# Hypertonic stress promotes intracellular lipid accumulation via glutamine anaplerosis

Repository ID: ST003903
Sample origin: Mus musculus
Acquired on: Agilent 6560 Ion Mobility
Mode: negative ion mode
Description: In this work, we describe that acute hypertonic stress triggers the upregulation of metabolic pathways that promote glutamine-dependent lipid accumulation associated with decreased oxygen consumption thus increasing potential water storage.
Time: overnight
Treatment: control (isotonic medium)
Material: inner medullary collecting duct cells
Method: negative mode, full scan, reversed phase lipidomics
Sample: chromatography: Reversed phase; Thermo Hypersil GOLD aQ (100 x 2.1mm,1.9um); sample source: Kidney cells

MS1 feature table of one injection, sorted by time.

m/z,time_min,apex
427.0147,12.69,8.3e3
567.0264,12.69,8.2e3
873.0531,12.69,8.0e3
549.0233,12.69,8.0e3
451.0143,12.69,7.9e3
389.0091,12.69,7.8e3
597.0284,12.69,7.8e3
697.0394,12.69,7.8e3
587.0270,12.69,7.8e3
1549.0946,12.69,7.8e3
849.0532,12.69,7.6e3
401.0088,12.71,1.0e4
437.0160,12.71,9.0e3
359.0031,12.71,8.8e3
533.0240,12.71,8.5e3
832.5129,12.71,8.4e3
383.0102,12.71,8.2e3
717.0400,12.71,8.1e3
489.0190,12.71,8.1e3
367.0078,12.71,8.0e3
397.0085,12.71,7.9e3
439.0112,12.71,7.8e3
535.0216,12.71,7.8e3
807.0478,12.71,7.8e3
581.0245,12.71,7.8e3
501.0234,12.71,7.8e3
647.0340,12.71,7.7e3
467.0153,12.71,7.7e3
259.0005,12.71,7.7e3
543.0234,12.71,7.6e3
781.0459,12.71,7.5e3
324.9989,12.71,7.5e3
269.0002,12.73,9.1e3
449.0122,12.73,9.0e3
469.0185,12.73,8.9e3
381.0065,12.73,8.9e3
619.0315,12.73,8.9e3
363.0073,12.73,8.8e3
461.0142,12.73,8.6e3
453.0137,12.73,8.3e3
645.0281,12.73,8.2e3
753.0428,12.73,8.1e3
741.0404,12.73,8.1e3
673.0349,12.73,8.1e3
286.9947,12.73,8.1e3
629.0317,12.73,8.0e3
447.0152,12.73,8.0e3
481.0149,12.73,7.9e3
653.0347,12.73,7.9e3
204.9906,12.73,7.8e3
657.0342,12.73,7.8e3
503.0211,12.73,7.8e3
707.0411,12.73,7.7e3
521.0217,12.73,7.7e3
751.0442,12.73,7.6e3
671.0366,12.73,7.6e3
541.0243,12.73,7.5e3
559.0270,12.73,7.5e3
1518.0789,12.74,1.5e4
594.5102,12.74,1.2e4
735.6496,12.74,1.1e4
391.0063,12.74,9.7e3
1492.0686,12.74,9.6e3
319.0021,12.74,9.3e3
483.0159,12.74,9.1e3
309.0000,12.74,8.9e3
509.0216,12.74,8.6e3
785.0453,12.74,8.2e3
355.0106,12.74,8.2e3
317.0028,12.74,8.2e3
395.0118,12.74,8.1e3
435.0102,12.74,7.8e3
679.0364,12.74,7.8e3
773.0425,12.74,7.7e3
789.0444,12.74,7.5e3
767.0440,12.74,7.5e3
612.5206,12.76,1.6e4
758.5277,12.76,1.6e4
665.5526,12.76,1.4e4
1570.1252,12.76,1.2e4
647.5970,12.76,1.1e4
589.5558,12.76,9.0e3
633.0330,12.76,8.9e3
1613.1363,12.76,8.8e3
691.6271,12.76,8.4e3
679.6095,12.76,8.1e3
323.0087,12.76,7.8e3
832.5883,12.76,7.7e3
770.5351,12.78,1.8e4
1543.1132,12.78,1.1e4
607.4576,12.78,7.8e3
367.3577,12.79,1.4e4
789.5619,12.79,1.3e4
1540.1296,12.81,1.5e4
1454.0648,12.81,1.5e4
1510.0599,12.81,1.1e4
1589.1784,12.83,2.0e4
1488.0783,12.83,1.5e4
1526.1108,12.83,1.0e4
1500.0966,12.84,1.7e4
